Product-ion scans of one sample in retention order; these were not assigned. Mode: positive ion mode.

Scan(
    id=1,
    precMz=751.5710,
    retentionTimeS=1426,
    peak_list=[
    (651.4393, 30),
    (751.5699, 999)
]
)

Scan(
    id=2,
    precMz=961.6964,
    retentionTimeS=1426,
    peak_list=[
    (961.6949, 999)
]
)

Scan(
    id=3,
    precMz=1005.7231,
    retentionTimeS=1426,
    peak_list=[
    (1005.7214, 999)
]
)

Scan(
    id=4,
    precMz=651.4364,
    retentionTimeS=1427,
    peak_list=[
    (226.9510, 10),
    (227.2012, 15),
    (309.2790, 10),
    (651.4368, 999)
]
)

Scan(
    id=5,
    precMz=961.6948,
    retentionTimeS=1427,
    peak_list=[
    (961.6954, 999)
]
)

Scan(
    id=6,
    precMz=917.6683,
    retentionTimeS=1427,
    peak_list=[
    (129.9876, 36),
    (265.9630, 35),
    (401.9395, 21),
    (811.6791, 23),
    (917.6694, 999)
]
)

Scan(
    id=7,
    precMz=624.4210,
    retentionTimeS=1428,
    peak_list=[
    (624.4217, 999)
]
)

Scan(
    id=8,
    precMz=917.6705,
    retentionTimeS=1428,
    peak_list=[
    (129.9878, 35),
    (265.9624, 30),
    (811.6793, 17),
    (917.6694, 999)
]
)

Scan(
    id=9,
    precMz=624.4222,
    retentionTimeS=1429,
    peak_list=[
    (624.4224, 999)
]
)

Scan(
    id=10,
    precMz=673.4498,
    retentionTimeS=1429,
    peak_list=[
    (90.9766, 49),
    (129.9879, 52),
    (226.9520, 102),
    (265.9633, 180),
    (401.9387, 31),
    (673.4510, 999)
]
)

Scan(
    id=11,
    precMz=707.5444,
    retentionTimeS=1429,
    peak_list=[
    (673.4516, 79),
    (673.9507, 112),
    (674.4531, 39),
    (707.5429, 999)
]
)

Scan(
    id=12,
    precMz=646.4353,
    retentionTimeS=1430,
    peak_list=[
    (129.9880, 49),
    (265.9640, 96),
    (304.9732, 47),
    (646.4359, 999)
]
)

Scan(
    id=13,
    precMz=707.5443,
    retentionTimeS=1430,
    peak_list=[
    (673.4495, 114),
    (673.9532, 99),
    (674.4542, 51),
    (707.5442, 999)
]
)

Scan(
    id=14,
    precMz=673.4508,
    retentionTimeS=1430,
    peak_list=[
    (90.9769, 38),
    (129.9877, 40),
    (226.9516, 60),
    (227.2008, 17),
    (265.9630, 82),
    (401.9397, 19),
    (673.4507, 999)
]
)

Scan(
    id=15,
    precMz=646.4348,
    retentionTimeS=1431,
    peak_list=[
    (129.9882, 19),
    (265.9637, 34),
    (304.9743, 24),
    (646.4347, 999)
]
)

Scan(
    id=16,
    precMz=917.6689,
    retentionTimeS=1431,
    peak_list=[
    (129.9886, 61),
    (265.9629, 46),
    (917.6692, 999)
]
)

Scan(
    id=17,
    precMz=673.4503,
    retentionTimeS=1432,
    peak_list=[
    (85.9981, 12),
    (90.9766, 29),
    (129.9889, 31),
    (226.9522, 48),
    (227.2006, 22),
    (265.9629, 97),
    (309.2797, 13),
    (401.9378, 26),
    (673.4504, 999)
]
)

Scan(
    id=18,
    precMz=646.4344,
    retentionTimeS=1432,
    peak_list=[
    (129.9876, 21),
    (265.9628, 38),
    (646.4346, 999)
]
)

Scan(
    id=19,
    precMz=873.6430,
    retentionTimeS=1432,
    peak_list=[
    (90.9769, 36),
    (873.6427, 999)
]
)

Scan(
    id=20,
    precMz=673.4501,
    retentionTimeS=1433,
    peak_list=[
    (90.9768, 25),
    (129.9877, 29),
    (226.9521, 64),
    (227.2005, 20),
    (265.9630, 114),
    (401.9373, 18),
    (673.4504, 999)
]
)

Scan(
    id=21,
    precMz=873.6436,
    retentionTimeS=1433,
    peak_list=[
    (226.9523, 62),
    (873.6432, 999)
]
)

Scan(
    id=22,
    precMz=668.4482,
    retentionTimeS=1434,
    peak_list=[
    (227.2015, 43),
    (309.2802, 28),
    (668.4482, 999)
]
)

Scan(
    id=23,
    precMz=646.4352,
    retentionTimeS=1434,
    peak_list=[
    (129.9877, 39),
    (265.9641, 70),
    (304.9744, 47),
    (646.4348, 999)
]
)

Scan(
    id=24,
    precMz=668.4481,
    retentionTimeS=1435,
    peak_list=[
    (309.2792, 21),
    (668.4479, 999)
]
)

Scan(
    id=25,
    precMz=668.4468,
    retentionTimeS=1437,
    peak_list=[
    (307.2647, 21),
    (668.4479, 999)
]
)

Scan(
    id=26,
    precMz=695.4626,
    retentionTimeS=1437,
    peak_list=[
    (309.2801, 24),
    (695.4633, 999)
]
)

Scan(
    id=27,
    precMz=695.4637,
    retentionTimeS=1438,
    peak_list=[
    (227.2009, 36),
    (309.2796, 18),
    (695.4642, 999)
]
)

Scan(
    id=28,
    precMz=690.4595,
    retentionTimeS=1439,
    peak_list=[
    (227.2015, 54),
    (309.2792, 41),
    (690.4615, 999)
]
)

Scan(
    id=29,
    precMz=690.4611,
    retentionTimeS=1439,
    peak_list=[
    (227.2015, 46),
    (690.4606, 999)
]
)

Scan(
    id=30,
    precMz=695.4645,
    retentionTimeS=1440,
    peak_list=[
    (227.2015, 28),
    (695.4645, 999)
]
)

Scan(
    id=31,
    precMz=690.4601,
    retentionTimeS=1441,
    peak_list=[
    (689.5333, 58),
    (690.4604, 999),
    (690.5372, 20)
]
)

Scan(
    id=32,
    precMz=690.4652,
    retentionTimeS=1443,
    peak_list=[
    (689.5334, 171),
    (690.4597, 999),
    (690.5334, 91),
    (690.9617, 874)
]
)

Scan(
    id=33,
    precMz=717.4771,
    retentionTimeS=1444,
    peak_list=[
    (227.2001, 29),
    (715.5488, 40),
    (717.4771, 999)
]
)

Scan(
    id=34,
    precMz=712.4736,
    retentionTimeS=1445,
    peak_list=[
    (129.9880, 53),
    (227.2008, 51),
    (265.9634, 121),
    (678.4619, 44),
    (712.4736, 999)
]
)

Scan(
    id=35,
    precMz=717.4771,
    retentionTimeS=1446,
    peak_list=[
    (227.2018, 27),
    (717.4767, 999)
]
)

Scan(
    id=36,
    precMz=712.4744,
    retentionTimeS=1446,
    peak_list=[
    (227.2004, 37),
    (265.9626, 63),
    (304.9738, 37),
    (712.4731, 999)
]
)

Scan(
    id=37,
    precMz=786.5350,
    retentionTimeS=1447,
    peak_list=[
    (122.0967, 355),
    (123.0993, 42),
    (124.0872, 999),
    (125.0899, 47),
    (251.0473, 34),
    (327.0774, 223),
    (328.0809, 44),
    (551.3286, 65),
    (607.3912, 132),
    (608.3948, 76),
    (663.4531, 129),
    (664.4542, 53),
    (717.4777, 38)
]
)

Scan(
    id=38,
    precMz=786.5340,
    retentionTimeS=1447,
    peak_list=[
    (122.0969, 528),
    (123.0995, 59),
    (124.0874, 999),
    (125.0908, 115),
    (251.0479, 46),
    (327.0788, 258),
    (328.0818, 45),
    (383.1410, 57),
    (551.3293, 82),
    (552.3339, 43),
    (607.3928, 150),
    (608.3965, 55),
    (663.4554, 143),
    (664.4596, 60)
]
)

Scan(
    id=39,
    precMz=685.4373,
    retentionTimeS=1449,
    peak_list=[
    (685.4357, 999)
]
)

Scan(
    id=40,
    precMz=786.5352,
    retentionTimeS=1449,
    peak_list=[
    (122.0967, 393),
    (123.0993, 56),
    (124.0871, 999),
    (125.0902, 83),
    (251.0480, 33),
    (327.0779, 201),
    (328.0822, 36),
    (383.1416, 39),
    (495.2650, 26),
    (551.3290, 74),
    (607.3912, 124),
    (608.3953, 71),
    (663.4539, 142),
    (664.4576, 50)
]
)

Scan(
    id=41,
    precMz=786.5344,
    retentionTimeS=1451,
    peak_list=[
    (122.0968, 492),
    (123.1000, 56),
    (124.0871, 999),
    (125.0897, 60),
    (327.0786, 203),
    (328.0815, 40),
    (383.1413, 40),
    (495.2660, 23),
    (551.3272, 58),
    (607.3919, 107),
    (608.3972, 63),
    (663.4540, 99),
    (664.4580, 43)
]
)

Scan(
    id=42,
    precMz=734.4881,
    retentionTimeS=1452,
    peak_list=[
    (74.0965, 52),
    (307.2641, 52),
    (734.4871, 999)
]
)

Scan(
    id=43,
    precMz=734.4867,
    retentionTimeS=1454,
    peak_list=[
    (227.2000, 48),
    (307.2643, 45),
    (734.4863, 999)
]
)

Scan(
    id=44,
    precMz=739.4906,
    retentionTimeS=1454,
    peak_list=[
    (90.9766, 99),
    (129.9881, 70),
    (226.9517, 93),
    (227.2001, 54),
    (265.9639, 155),
    (362.9290, 53),
    (401.9385, 65),
    (739.4908, 999)
]
)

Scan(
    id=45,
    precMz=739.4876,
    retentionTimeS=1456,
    peak_list=[
    (90.9772, 94),
    (129.9886, 69),
    (226.9525, 113),
    (265.9635, 157),
    (362.9280, 52),
    (401.9369, 52),
    (739.4893, 999)
]
)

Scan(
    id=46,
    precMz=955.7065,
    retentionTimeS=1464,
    peak_list=[
    (265.9623, 17),
    (955.7052, 999)
]
)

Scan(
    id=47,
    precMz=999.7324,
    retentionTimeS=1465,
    peak_list=[
    (999.7315, 999)
]
)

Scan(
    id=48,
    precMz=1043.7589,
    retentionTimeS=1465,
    peak_list=[
    (90.9767, 62),
    (430.9127, 60),
    (1043.7588, 999)
]
)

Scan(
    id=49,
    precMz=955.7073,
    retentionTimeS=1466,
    peak_list=[
    (955.7069, 999)
]
)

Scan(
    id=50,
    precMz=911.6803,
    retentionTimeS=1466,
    peak_list=[
    (911.6812, 999)
]
)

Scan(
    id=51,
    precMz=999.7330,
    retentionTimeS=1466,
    peak_list=[
    (999.7324, 999)
]
)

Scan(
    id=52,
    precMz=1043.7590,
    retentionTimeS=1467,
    peak_list=[
    (158.9646, 41),
    (1043.7579, 999)
]
)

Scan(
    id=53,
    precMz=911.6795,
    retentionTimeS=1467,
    peak_list=[
    (911.6799, 999)
]
)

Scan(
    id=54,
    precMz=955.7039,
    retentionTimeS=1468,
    peak_list=[
    (955.7053, 999)
]
)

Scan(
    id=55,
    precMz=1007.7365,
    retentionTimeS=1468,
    peak_list=[
    (1007.7378, 999)
]
)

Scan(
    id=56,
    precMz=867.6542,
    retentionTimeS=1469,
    peak_list=[
    (867.6547, 999)
]
)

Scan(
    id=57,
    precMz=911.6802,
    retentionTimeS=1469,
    peak_list=[
    (911.6796, 999)
]
)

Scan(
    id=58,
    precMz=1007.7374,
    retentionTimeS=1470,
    peak_list=[
    (1007.7376, 999)
]
)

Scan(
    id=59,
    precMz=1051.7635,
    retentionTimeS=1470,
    peak_list=[
    (129.9871, 31),
    (769.5060, 19),
    (1051.7633, 999)
]
)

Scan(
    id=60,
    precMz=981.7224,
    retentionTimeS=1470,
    peak_list=[
    (90.9766, 50),
    (981.7216, 999)
]
)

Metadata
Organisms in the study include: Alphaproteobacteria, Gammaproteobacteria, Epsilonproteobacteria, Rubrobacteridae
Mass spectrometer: maXis
Preparation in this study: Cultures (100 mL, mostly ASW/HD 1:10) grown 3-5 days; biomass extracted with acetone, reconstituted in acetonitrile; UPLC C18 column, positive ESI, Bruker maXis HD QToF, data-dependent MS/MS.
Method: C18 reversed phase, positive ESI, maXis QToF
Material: bacterial cells
Extract: acetone extract of biomass
Study: A metabolomics toolbox to assess and compare the metabolic potential of unexplored recalcitrant bacteria
Tags: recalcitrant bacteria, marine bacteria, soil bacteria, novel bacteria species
